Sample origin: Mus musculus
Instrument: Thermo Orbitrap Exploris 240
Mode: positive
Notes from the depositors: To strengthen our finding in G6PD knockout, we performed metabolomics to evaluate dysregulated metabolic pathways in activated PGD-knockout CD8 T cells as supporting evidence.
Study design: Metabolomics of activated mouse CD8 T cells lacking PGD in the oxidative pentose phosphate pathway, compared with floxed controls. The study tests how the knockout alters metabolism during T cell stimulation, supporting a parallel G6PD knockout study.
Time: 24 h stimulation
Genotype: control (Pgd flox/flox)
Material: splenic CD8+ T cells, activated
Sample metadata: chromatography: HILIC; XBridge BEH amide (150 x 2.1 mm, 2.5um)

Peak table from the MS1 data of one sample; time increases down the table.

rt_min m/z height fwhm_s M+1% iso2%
15.83 290.884 1.7e5 9 - -
15.83 716.830 1.7e5 4 - -
15.83 393.210 1.5e5 31 15 -
15.83 548.866 1.5e5 5 - -
15.83 526.883 1.5e5 5 - -
15.83 334.874 1.3e5 5 - -
15.83 206.055 1.1e5 10 - -
15.83 356.856 1.1e5 8 - -
15.83 204.922 1.0e5 6 - -
15.83 800.812 9.0e4 4 - -
15.83 690.806 8.2e4 4 - -
15.83 500.859 7.5e4 4 - -
15.83 522.841 6.7e4 4 - -
15.83 365.157 5.9e4 8 - -
15.83 124.937 5.3e4 5 - -
15.85 180.904 1.2e5 28 - -
15.85 242.878 6.4e4 16 - -
15.87 162.008 1.3e5 11 - -
15.87 392.246 6.6e4 27 20 -
15.87 164.007 5.4e4 11 - -
15.89 202.885 6.2e4 21 - -
15.89 282.871 4.4e4 14 - -
15.89 412.835 3.7e4 12 - -
15.92 306.870 8.3e4 20 - -
15.92 328.852 6.2e4 16 - -
15.94 284.889 1.2e5 27 - -
15.94 484.276 4.8e4 8 22 -
15.97 242.642 2.4e5 8 15 -
15.97 146.980 1.2e5 152 - -
15.97 327.201 1.2e5 106 11 -
15.97 173.057 9.2e4 46 - -
15.97 127.123 6.1e4 29 - -
16.02 255.097 3.7e4 16 - -
16.02 123.055 3.5e4 25 - -
16.05 262.907 2.3e5 27 - -
16.07 382.865 6.0e4 22 - -
16.07 359.124 5.0e4 18 13 -
16.07 199.001 3.7e4 48 - -
16.10 132.102 4.4e5 20 - -
16.10 134.117 2.2e5 22 - -
16.10 281.048 9.5e4 17 - -
16.10 158.921 4.4e4 26 - -
16.10 195.117 3.4e4 68 - -
16.10 178.058 3.4e4 15 - -
16.13 156.077 5.2e5 12 - -
16.13 399.144 2.9e5 22 24 8
16.13 240.924 5.3e4 22 - -
16.16 278.881 4.5e4 23 - -
16.22 134.117 2.2e5 167 - -
16.22 122.081 1.1e5 23 - -
16.22 324.928 3.9e4 18 - -
16.22 239.001 3.5e4 19 - -
16.22 133.093 3.5e4 21 - -
16.27 364.203 8.3e4 10 40 -
16.33 508.003 8.0e4 118 24 -
16.33 217.053 5.0e4 19 - -
16.33 195.118 4.2e4 39 - -
16.33 394.996 3.8e4 17 - -
16.33 195.128 3.8e4 62 - -
16.35 155.079 6.7e5 11 3 -
16.35 256.175 6.4e5 24 9 -
16.35 265.187 3.4e5 7 9 -
16.35 177.061 2.8e5 8 4 -
16.35 275.038 1.7e5 17 5 -
16.35 171.053 1.5e5 14 - -
16.35 177.087 9.9e4 12 - -
16.35 385.146 8.4e4 11 14 -
16.35 212.149 7.2e4 19 - -
16.35 373.015 6.9e4 19 - -
16.35 249.038 6.6e4 11 - -
16.35 309.151 6.6e4 9 - -
16.35 483.122 5.7e4 9 - -
16.35 407.127 5.1e4 9 - -
16.35 331.133 5.0e4 11 - -
16.35 253.056 4.5e4 11 - -
16.35 287.169 4.1e4 7 - -
16.35 193.035 4.0e4 16 - -
16.35 138.052 3.5e4 12 - -
16.37 202.078 5.2e5 38 - -
16.37 195.126 9.1e4 6 - -
16.37 297.020 6.7e4 19 - -
16.37 134.094 5.3e4 14 - -
16.86 135.101 3.4e5 7 - -
16.86 122.071 9.8e4 39 - -
16.89 132.102 4.5e5 46 - -
16.95 189.134 3.7e4 16 - -
16.97 240.152 3.4e5 202 9 -
16.97 170.092 2.5e5 139 7 -
17.00 186.160 1.5e5 34 - -
17.04 157.133 3.2e5 47 - -
17.04 133.086 3.2e5 127 - -
17.04 301.205 1.6e5 55 12 -
17.04 139.123 1.6e5 41 - -
17.04 212.149 1.5e5 41 - -
17.04 184.181 1.1e5 52 - -
17.04 123.055 9.8e4 8 - -
17.04 177.112 9.3e4 52 - -
17.04 159.149 6.8e4 43 - -
17.04 220.925 5.7e4 134 - -
17.04 125.071 4.5e4 9 - -
17.04 166.086 3.9e4 29 - -
17.04 212.128 3.5e4 57 - -
17.06 158.092 3.8e5 19 6 -
17.06 197.101 3.2e5 12 6 10
17.06 219.109 1.3e5 14 9 -
17.06 168.123 9.9e4 54 - -
17.06 219.083 6.5e4 11 - -
17.06 295.078 5.8e4 15 - -
17.06 153.131 5.5e4 52 - -
17.06 191.164 5.3e4 46 - -
17.06 317.060 5.0e4 11 - -
17.06 349.231 3.9e4 8 - -
17.06 144.048 3.5e4 34 - -
17.09 176.116 4.9e5 19 6 -
17.09 130.097 2.2e5 19 - -
17.09 157.108 1.8e5 15 - -
17.09 199.180 9.2e4 57 - -
17.09 227.660 8.3e4 9 - -
17.09 432.280 7.0e4 139 - -
17.09 304.248 5.6e4 38 - -
17.09 287.222 4.7e4 38 - -
17.09 213.075 4.1e4 12 - -
17.09 241.184 4.1e4 37 - -
17.09 179.090 4.1e4 12 - -
17.11 196.154 1.1e5 41 - -
17.11 185.165 7.7e4 38 - -
17.11 300.184 5.4e4 46 - -
17.11 210.196 4.5e4 34 - -
17.11 207.159 4.4e4 54 - -
17.11 169.122 4.3e4 47 - -
17.11 195.118 4.2e4 8 - -
17.11 197.127 4.1e4 50 - -
17.13 180.159 9.9e4 43 - -
17.13 274.013 5.2e4 71 - -
17.13 202.180 4.5e4 59 - -
17.13 192.138 3.7e4 52 - -
17.15 388.254 2.1e5 148 - -
17.15 227.658 6.0e4 25 - -
17.18 195.117 4.5e4 21 - -
17.18 129.102 4.1e4 14 - -
17.18 289.053 3.5e4 14 - -
17.20 169.095 2.9e5 15 5 -
17.20 175.115 1.9e5 17 - -
17.20 191.077 6.5e4 14 - -
17.20 131.118 3.5e4 47 - -
17.22 344.228 6.5e5 132 - -
17.22 240.180 4.1e5 46 - -
17.22 284.207 2.1e5 44 12 -
17.22 175.125 1.8e5 16 - -
17.22 175.126 8.9e4 15 - -
17.22 175.128 5.0e4 10 - -
17.22 238.147 4.3e4 54 - -
17.22 195.129 4.1e4 136 - -
17.22 395.195 4.0e4 52 - -
17.25 328.233 6.1e4 41 - -
17.25 389.257 3.8e4 114 - -
17.25 273.122 3.5e4 47 - -
17.27 202.078 5.6e5 24 - -
17.27 167.154 7.2e4 38 - -
17.27 272.138 6.5e4 44 - -
17.27 149.013 3.5e4 44 - -
17.29 382.200 6.9e4 50 20 -
17.29 274.106 3.5e4 50 - -
17.32 300.169 1.6e5 47 - -
17.32 121.966 6.1e4 61 - -
17.32 195.117 4.6e4 41 - -
17.32 304.175 4.5e4 54 - -
17.34 302.165 5.5e4 50 - -
17.34 506.278 4.2e4 129 - -
17.36 345.231 9.8e4 59 - -
17.36 288.253 5.0e4 64 - -
17.36 237.196 4.8e4 54 - -
17.36 436.342 4.4e4 50 - -
17.39 202.078 5.4e5 9 - -
17.39 272.017 1.3e5 108 - -
17.43 304.124 1.1e5 52 - -
17.46 235.913 5.2e4 62 - -
17.48 233.915 6.0e4 118 - -
17.48 409.200 3.7e4 52 - -
17.51 130.966 4.9e4 149 - -
17.53 144.982 2.8e5 55 - -
17.56 202.078 5.5e5 32 - -
17.63 132.102 5.8e5 17 - -
17.63 189.135 2.2e5 14 - -
17.73 157.081 6.6e4 74 - -
18.01 161.128 7.8e4 12 - -
18.10 147.076 4.5e4 114 - -
18.39 202.078 5.0e5 26 - -
18.51 135.102 4.4e5 11 - -
18.54 202.078 5.0e5 11 - -
18.72 202.078 5.0e5 9 - -
18.87 132.102 4.9e5 33 - -
18.96 157.083 4.1e5 15 - -
18.96 175.144 9.7e4 24 - -
18.99 135.102 5.0e5 29 - -
18.99 246.181 2.0e5 15 7 -
19.03 222.108 4.0e4 13 - -
19.12 202.078 5.1e5 33 - -
19.30 135.102 5.4e5 15 - -
19.48 357.250 1.0e5 26 16 -
19.55 239.002 2.5e5 103 - -
19.55 179.128 5.4e4 24 14 -
19.58 202.078 5.1e5 24 - -
19.61 176.961 2.7e5 100 - -
19.80 135.102 5.7e5 30 - -
